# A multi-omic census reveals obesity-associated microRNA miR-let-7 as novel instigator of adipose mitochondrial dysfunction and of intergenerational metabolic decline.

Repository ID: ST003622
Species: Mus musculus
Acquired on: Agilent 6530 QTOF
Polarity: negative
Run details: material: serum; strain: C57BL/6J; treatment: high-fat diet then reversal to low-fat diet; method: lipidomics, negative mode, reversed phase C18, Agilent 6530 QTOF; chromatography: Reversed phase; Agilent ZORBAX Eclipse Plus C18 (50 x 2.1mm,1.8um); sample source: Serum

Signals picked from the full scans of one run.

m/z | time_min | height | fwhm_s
626.539 | 5.76 | 3.8e3 | 6
926.610 | 5.76 | 3.3e4 | 8
536.506 | 5.76 | 5.7e3 | 6
830.557 | 5.77 | 8.2e3 | 5
157.003 | 5.77 | 3.7e3 | 8
748.529 | 5.78 | 8.0e4 | 10
1630.195 | 5.79 | 6.5e3 | 5
874.618 | 5.79 | 5.6e3 | 7
844.609 | 5.80 | 5.9e5 | 7
724.526 | 5.80 | 2.2e4 | 9
770.571 | 5.80 | 9.5e3 | 7
898.591 | 5.82 | 6.4e3 | 8
892.608 | 5.84 | 1.1e5 | 7
1654.193 | 5.84 | 4.9e3 | 7
644.530 | 5.84 | 4.4e3 | 6
974.610 | 5.85 | 5.5e3 | 11
922.587 | 5.85 | 4.8e3 | 8
854.576 | 5.85 | 4.8e3 | 8
832.602 | 5.85 | 4.6e3 | 13
772.530 | 5.86 | 3.9e4 | 6
868.609 | 5.86 | 4.3e5 | 7
794.571 | 5.86 | 8.6e3 | 8
1678.194 | 5.87 | 4.2e3 | 7
774.541 | 5.88 | 7.5e3 | 9
950.610 | 5.90 | 2.5e4 | 10
591.429 | 5.91 | 8.9e3 | 5
804.611 | 5.91 | 5.7e3 | 8
547.439 | 5.91 | 3.9e3 | 7
750.539 | 5.92 | 9.7e3 | 15
1032.613 | 5.94 | 4.8e3 | 10
59.080 | 5.96 | 3.5e3 | 17
742.540 | 5.97 | 2.9e4 | 7
918.623 | 5.97 | 3.9e3 | 7
838.641 | 5.97 | 3.7e3 | 7
778.620 | 5.98 | 4.4e3 | 8
895.626 | 5.99 | 9.2e3 | 7
824.545 | 5.99 | 6.0e3 | 6
820.605 | 6.00 | 1.7e4 | 7
843.659 | 6.00 | 1.2e4 | 15
598.542 | 6.01 | 4.2e3 | 8
449.363 | 6.01 | 3.7e3 | 16
902.604 | 6.01 | 3.5e3 | 7
790.540 | 6.02 | 3.0e4 | 6
367.361 | 6.03 | 1.9e4 | 13
766.541 | 6.05 | 1.1e5 | 6
848.546 | 6.05 | 1.9e4 | 6
870.623 | 6.08 | 1.2e5 | 7
952.625 | 6.08 | 1.8e4 | 8
700.531 | 6.08 | 6.7e3 | 8
1034.626 | 6.08 | 6.0e3 | 8
873.626 | 6.09 | 4.9e3 | 5
473.402 | 6.10 | 4.2e4 | 12
561.453 | 6.11 | 3.5e3 | 7
858.623 | 6.14 | 7.2e3 | 9
702.544 | 6.14 | 4.2e3 | 9
1010.628 | 6.17 | 6.8e3 | 12
772.586 | 6.19 | 3.6e3 | 9
846.624 | 6.20 | 1.7e5 | 8
928.626 | 6.20 | 2.3e4 | 9
894.623 | 6.20 | 1.8e4 | 8
882.623 | 6.20 | 3.7e3 | 13
969.609 | 6.23 | 3.9e3 | 6
1011.633 | 6.23 | 3.7e3 | 13
915.600 | 6.24 | 8.7e3 | 6
869.670 | 6.24 | 1.8e4 | 8
831.654 | 6.28 | 3.6e3 | 8
814.642 | 6.29 | 2.5e4 | 7
754.621 | 6.29 | 2.8e4 | 7
854.629 | 6.29 | 4.3e3 | 9
487.381 | 6.31 | 8.3e3 | 8
381.376 | 6.34 | 8.0e3 | 18
726.545 | 6.36 | 1.4e4 | 7
857.671 | 6.36 | 7.1e3 | 8
561.453 | 6.36 | 5.0e3 | 7
1085.723 | 6.37 | 3.6e3 | 7
774.545 | 6.38 | 8.2e4 | 6
938.556 | 6.38 | 3.7e3 | 6
856.550 | 6.39 | 1.3e4 | 7
895.631 | 6.39 | 1.1e4 | 8
871.661 | 6.39 | 6.1e3 | 6
840.657 | 6.39 | 4.8e4 | 7
922.659 | 6.39 | 1.1e4 | 17
780.636 | 6.40 | 5.5e4 | 8
832.549 | 6.41 | 1.1e4 | 7
818.615 | 6.41 | 6.5e3 | 14
750.545 | 6.42 | 6.6e4 | 7
728.560 | 6.42 | 1.4e4 | 8
816.637 | 6.43 | 1.5e4 | 10
776.560 | 6.45 | 6.4e4 | 8
817.646 | 6.45 | 7.8e3 | 5
858.568 | 6.46 | 1.2e4 | 8
834.564 | 6.46 | 6.8e3 | 8
940.587 | 6.46 | 3.5e3 | 5
624.558 | 6.47 | 7.2e3 | 7
754.585 | 6.47 | 4.9e3 | 2
752.560 | 6.48 | 3.8e4 | 7
954.643 | 6.48 | 4.3e3 | 16
872.640 | 6.49 | 2.3e4 | 16
835.567 | 6.49 | 3.9e3 | 8
621.475 | 6.51 | 6.8e3 | 16
